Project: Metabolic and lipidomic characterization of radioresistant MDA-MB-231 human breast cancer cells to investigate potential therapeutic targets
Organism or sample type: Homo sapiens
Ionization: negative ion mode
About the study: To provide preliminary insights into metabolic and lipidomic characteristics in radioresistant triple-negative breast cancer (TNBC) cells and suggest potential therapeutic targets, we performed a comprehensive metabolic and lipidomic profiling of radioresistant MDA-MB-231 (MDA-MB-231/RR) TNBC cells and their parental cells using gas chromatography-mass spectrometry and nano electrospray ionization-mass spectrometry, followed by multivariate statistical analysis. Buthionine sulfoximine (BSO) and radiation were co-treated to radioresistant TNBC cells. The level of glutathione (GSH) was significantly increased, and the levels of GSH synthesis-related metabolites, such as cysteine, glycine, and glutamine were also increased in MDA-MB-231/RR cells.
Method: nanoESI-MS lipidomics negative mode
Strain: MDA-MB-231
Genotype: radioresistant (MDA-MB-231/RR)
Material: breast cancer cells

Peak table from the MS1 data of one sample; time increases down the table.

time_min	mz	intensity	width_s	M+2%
0.83	511.8	2.6e3	3	-
0.83	510.8	3.8e3	3	-
0.83	577.4	3.1e3	1	-
0.83	833.8	3.0e3	8	-
0.83	746.5	2.7e3	4	-
0.83	548.8	2.6e3	5	-
0.83	1084.9	2.5e3	7	-
0.84	509.2	5.6e3	4	-
0.84	759.6	5.5e3	3	-
0.84	576.1	5.1e3	4	-
0.84	560.0	4.4e3	1	-
0.84	550.0	3.9e3	4	-
0.84	639.0	2.9e3	6	-
0.84	580.3	4.3e3	3	-
0.84	888.6	3.2e3	3	-
0.84	1012.5	2.8e3	8	-
0.84	1014.5	2.7e3	3	-
0.84	1038.8	2.7e3	5	-
0.84	751.6	2.6e3	5	-
0.84	555.2	2.4e3	17	-
0.84	611.7	5.7e3	4	-
0.84	566.7	4.9e3	3	-
0.84	806.5	3.8e3	5	-
0.84	605.0	3.1e3	10	-
0.84	722.7	2.4e3	2	-
0.84	606.9	6.6e3	7	-
0.84	818.4	4.3e3	6	-
0.84	632.2	3.9e3	13	-
0.84	631.9	3.2e3	6	-
0.84	721.5	3.2e3	3	-
0.84	1066.5	3.2e3	9	-
0.84	575.9	2.7e3	1	-
0.84	693.7	2.5e3	3	-
0.84	623.0	2.5e3	11	-
0.85	719.6	3.4e3	6	-
0.85	773.5	3.0e3	6	-
0.85	750.6	3.0e3	3	-
0.85	749.5	3.2e3	4	-
0.85	836.5	3.1e3	4	-
0.85	617.0	3.0e3	8	-
0.85	833.8	2.9e3	5	-
0.85	605.1	2.8e3	5	-
0.85	590.1	5.3e3	13	-
0.85	577.1	4.2e3	7	-
0.85	1065.6	3.2e3	6	-
0.85	540.4	2.8e3	1	-
0.85	1068.7	2.7e3	7	-
0.85	642.0	2.4e3	4	-
0.85	592.2	5.4e3	4	-
0.85	549.1	4.1e3	6	-
0.85	1040.5	3.6e3	4	-
0.85	558.4	5.7e3	2	-
0.86	612.3	5.5e3	3	-
0.86	718.6	5.3e3	4	-
0.86	593.8	5.0e3	1	-
0.86	805.4	3.7e3	4	-
0.86	578.1	6.5e3	7	-
0.86	550.1	4.3e3	8	-
0.86	772.5	2.7e3	11	-
0.86	791.4	2.5e3	8	-
0.86	538.1	6.5e3	3	-
0.86	887.6	5.4e3	4	-
0.86	819.4	3.9e3	6	-
0.86	774.4	3.1e3	6	-
0.86	816.5	2.8e3	4	-
0.86	621.8	2.4e3	1	-
0.86	637.2	2.4e3	1	-
0.86	614.0	4.7e3	9	-
0.86	508.8	4.5e3	2	-
0.86	789.8	4.2e3	1	-
0.86	630.1	3.4e3	4	-
0.86	551.4	3.2e3	6	-
0.86	636.5	2.9e3	4	-
0.86	783.6	2.7e3	4	-
0.87	576.0	4.9e3	8	-
0.87	635.1	3.8e3	3	-
0.87	599.9	3.5e3	11	-
0.87	1040.4	3.0e3	11	-
0.87	559.8	4.0e3	2	-
0.87	863.5	3.9e3	2	-
0.87	775.5	3.8e3	7	-
0.87	552.1	3.3e3	5	-
0.87	808.0	6.1e3	5	-
0.87	566.8	5.0e3	4	-
0.87	597.9	3.7e3	15	-
0.87	764.4	3.0e3	2	-
0.87	1042.6	2.6e3	7	-
0.87	820.5	2.6e3	2	-
0.87	1042.3	2.4e3	7	-
0.87	577.3	4.1e3	5	-
0.87	632.8	4.0e3	9	-
0.87	865.5	2.8e3	6	-
0.87	783.8	4.0e3	7	-
0.87	617.0	3.9e3	7	-
0.87	749.6	3.5e3	3	-
0.87	1066.0	3.4e3	12	-
0.87	810.4	3.3e3	9	-
0.88	557.7	4.6e3	10	-
0.88	833.4	3.3e3	6	-
0.88	775.8	3.2e3	2	-
0.88	641.0	2.6e3	11	-
0.88	535.7	5.9e3	2	-
0.88	835.6	4.1e3	8	-
0.88	750.6	3.2e3	3	-
0.88	581.0	3.2e3	9	-
0.88	887.7	4.3e3	3	-
0.88	567.9	3.1e3	1	-
0.88	861.6	2.9e3	6	-
0.88	864.6	2.9e3	9	-
0.88	636.2	2.8e3	5	-
0.88	745.5	2.7e3	5	-
0.88	589.0	4.2e3	9	-
0.88	835.2	3.6e3	1	-
0.88	630.6	3.5e3	6	-
0.88	1064.2	2.9e3	4	-
0.88	805.9	2.5e3	2	-
0.88	608.7	6.6e3	5	-
0.88	761.5	5.7e3	8	-
0.88	591.1	3.6e3	6	-
0.88	776.5	2.5e3	6	-
0.89	606.6	6.2e3	4	-
0.89	593.6	5.5e3	4	-
0.89	616.4	4.4e3	2	-
0.89	615.0	4.3e3	4	-
0.89	600.1	3.8e3	2	-
0.89	831.4	3.0e3	11	-
0.89	591.3	3.0e3	2	-
0.89	1038.4	2.9e3	6	-
0.89	817.3	2.5e3	1	-
0.89	556.9	6.0e3	9	-
0.89	631.0	4.6e3	11	-
0.89	863.6	4.5e3	5	-
0.89	540.2	3.9e3	4	-
0.89	1063.6	2.9e3	8	-
0.89	832.3	2.8e3	15	-
0.89	592.1	5.4e3	7	-
0.89	774.5	3.3e3	4	-
0.89	636.9	2.8e3	8	-
0.89	569.2	2.7e3	7	-
0.89	579.4	2.7e3	1	-
0.89	596.2	6.0e3	10	-
0.89	511.0	5.5e3	7	-
0.89	533.2	3.5e3	10	-
0.89	604.8	2.9e3	9	-
0.89	750.4	2.5e3	2	-
0.89	744.7	2.4e3	2	-
0.90	748.6	6.1e3	17	-
0.90	761.2	4.8e3	1	-
0.90	631.1	3.9e3	2	-
0.90	549.7	2.9e3	2	-
0.90	1038.4	2.9e3	6	-
0.90	624.2	2.8e3	13	-
0.90	693.5	2.8e3	3	-
0.90	640.0	2.4e3	5	-
0.90	578.0	6.1e3	9	-
0.90	508.9	4.7e3	2	-
0.90	568.4	4.1e3	1	-
0.90	810.3	3.5e3	5	-
0.90	599.6	3.2e3	1	-
0.90	773.6	2.6e3	10	-
0.90	556.1	3.0e3	3	-
0.90	1066.8	2.9e3	12	-
0.90	775.6	2.6e3	1	-
0.90	558.6	6.9e3	3	-
0.90	612.0	6.0e3	6	-
0.90	550.1	5.0e3	8	-
0.90	560.5	4.7e3	2	-
0.90	819.5	4.1e3	5	-
0.90	557.3	3.9e3	1	-
0.90	784.8	3.4e3	1	-
0.90	532.8	2.9e3	5	-
0.90	804.9	2.7e3	6	-
0.90	618.1	2.6e3	8	-
0.90	716.5	2.6e3	3	-
0.90	548.7	2.6e3	5	-
0.90	718.6	4.8e3	5	-
0.90	589.4	3.5e3	3	-
0.90	630.1	3.1e3	4	-
0.91	582.2	6.1e3	4	-
0.91	608.0	5.9e3	6	-
0.91	549.2	4.2e3	7	-
0.91	568.1	4.7e3	8	-
0.91	666.2	3.3e3	1	-
0.91	816.4	2.4e3	4	-
0.91	567.1	5.5e3	4	-
0.91	606.1	4.2e3	8	-
0.91	591.7	3.3e3	1	-
0.91	750.5	2.9e3	4	-
0.91	642.1	2.6e3	8	-
0.91	553.0	2.4e3	14	-
0.91	538.4	5.8e3	2	-
0.91	578.3	5.6e3	4	-
0.91	764.5	2.8e3	7	-
0.91	576.1	4.3e3	8	-
0.91	508.5	3.3e3	2	-
0.91	592.6	3.0e3	1	-
0.91	792.4	2.9e3	11	-
0.91	836.3	2.8e3	7	-
0.91	1062.3	2.7e3	10	-
0.91	636.7	2.7e3	16	-
